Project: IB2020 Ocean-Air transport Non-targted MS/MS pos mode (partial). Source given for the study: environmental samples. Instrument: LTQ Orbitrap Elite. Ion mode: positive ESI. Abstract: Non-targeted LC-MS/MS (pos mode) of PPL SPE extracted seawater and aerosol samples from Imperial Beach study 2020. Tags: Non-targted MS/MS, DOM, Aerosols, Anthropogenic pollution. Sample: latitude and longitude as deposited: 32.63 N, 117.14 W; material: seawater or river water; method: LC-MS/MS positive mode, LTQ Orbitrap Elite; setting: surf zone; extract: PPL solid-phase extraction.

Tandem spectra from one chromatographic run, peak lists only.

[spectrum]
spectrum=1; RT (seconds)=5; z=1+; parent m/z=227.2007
mass	I
50.9451	1.2
66.9245	1.1
85.9254	1.1
100.1115	9.4
109.1481	1.2
112.8618	1.4
135.9594	1.5
165.8197	1.1
199.0755	2.3
209.1643	9.7
227.2006	100.0

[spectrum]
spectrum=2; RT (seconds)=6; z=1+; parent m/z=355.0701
mass	I
68.0793	5.3
80.1110	5.5
84.0896	5.9
91.0567	100.0
92.0017	4.9
92.9963	5.5
111.0380	5.0
113.9944	5.7
114.0724	7.9
127.1202	6.0
197.8376	5.9
267.0598	5.4
268.9766	35.7
285.0081	75.0
286.9876	25.0
303.0181	47.2
355.0672	78.4

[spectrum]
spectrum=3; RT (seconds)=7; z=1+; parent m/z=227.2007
mass	I
52.9234	1.0
54.9737	1.2
72.8969	1.2
90.9506	1.5
100.1115	10.5
180.1358	1.2
185.9246	1.2
198.9236	1.3
199.1101	3.4
209.1642	9.1
227.1989	100.0

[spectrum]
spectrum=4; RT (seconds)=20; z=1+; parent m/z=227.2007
mass	I
69.0664	1.2
100.1117	9.8
108.0872	1.2
120.9883	1.3
124.9752	1.4
181.0846	1.4
185.0963	1.5
191.2310	1.3
195.8242	1.3
199.0758	1.2
199.1101	2.2
206.2563	1.1
209.1634	10.4
227.1990	100.0

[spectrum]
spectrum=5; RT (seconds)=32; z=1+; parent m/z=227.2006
mass	I
56.9556	1.5
67.0441	1.3
91.9679	1.6
100.1114	11.0
106.9062	1.5
116.9480	1.6
124.0650	1.4
139.9410	1.3
199.1124	2.4
209.1641	12.2
227.2009	100.0

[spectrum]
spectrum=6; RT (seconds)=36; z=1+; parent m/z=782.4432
mass	I
80.9473	23.3
82.9443	7.6
138.9057	4.1
196.8644	22.7
198.8614	25.3
200.8585	6.9
254.8229	56.1
256.8199	100.0
258.8168	37.2
312.7812	13.5
314.7783	32.4
316.7749	18.7
370.7402	8.8
372.7364	29.3
374.7323	22.0
376.7282	4.1
430.6951	10.5
432.6907	11.8

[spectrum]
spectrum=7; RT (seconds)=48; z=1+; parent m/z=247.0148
mass	I
128.0190	36.8
146.0294	14.4
147.0132	18.3
161.0294	16.6
173.0291	27.5
187.0447	20.1
191.0760	30.1
200.9235	28.3
201.1266	13.9
205.0551	12.7
218.9332	100.0
219.0701	32.7
223.9405	41.8
229.1226	16.8
233.0498	19.8
236.9439	12.9
236.9950	24.5
241.9496	49.5

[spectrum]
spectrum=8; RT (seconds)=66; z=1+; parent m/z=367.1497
mass	I
144.0804	20.0
156.0805	13.7
188.0703	26.3
202.0857	20.2
205.0968	11.9
229.0966	48.9
230.0806	100.0
247.1072	53.9
258.1118	23.5
276.1223	15.3
284.0907	11.3
314.1013	17.7
331.1290	11.5
332.1117	41.8
349.1024	12.2
349.1397	16.8
350.1225	28.4
367.1512	68.5

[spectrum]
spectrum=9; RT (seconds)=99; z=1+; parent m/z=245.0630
mass	I
126.0111	1.1
187.0574	1.9
199.0737	0.7
245.0624	100.0

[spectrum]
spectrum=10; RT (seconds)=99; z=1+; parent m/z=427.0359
mass	I
241.1171	3.1
244.0806	4.2
269.1120	74.9
271.1275	31.9
283.1283	3.0
285.1067	5.0
299.1225	11.8
300.1300	4.9
427.0341	100.0

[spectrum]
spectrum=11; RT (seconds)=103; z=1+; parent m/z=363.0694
mass	I
86.0349	0.5
142.9378	1.2
243.1194	5.7
278.1122	0.7
283.1122	2.3
301.1169	0.6
317.1116	1.0
319.1274	0.6
345.1080	2.4
345.1453	0.9
363.0684	100.0

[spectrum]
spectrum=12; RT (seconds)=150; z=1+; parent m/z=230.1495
mass	I
229.0760	0.6
230.0125	2.3
230.0440	2.4
230.0797	11.4
230.0972	6.3
230.1182	18.2
230.1497	100.0
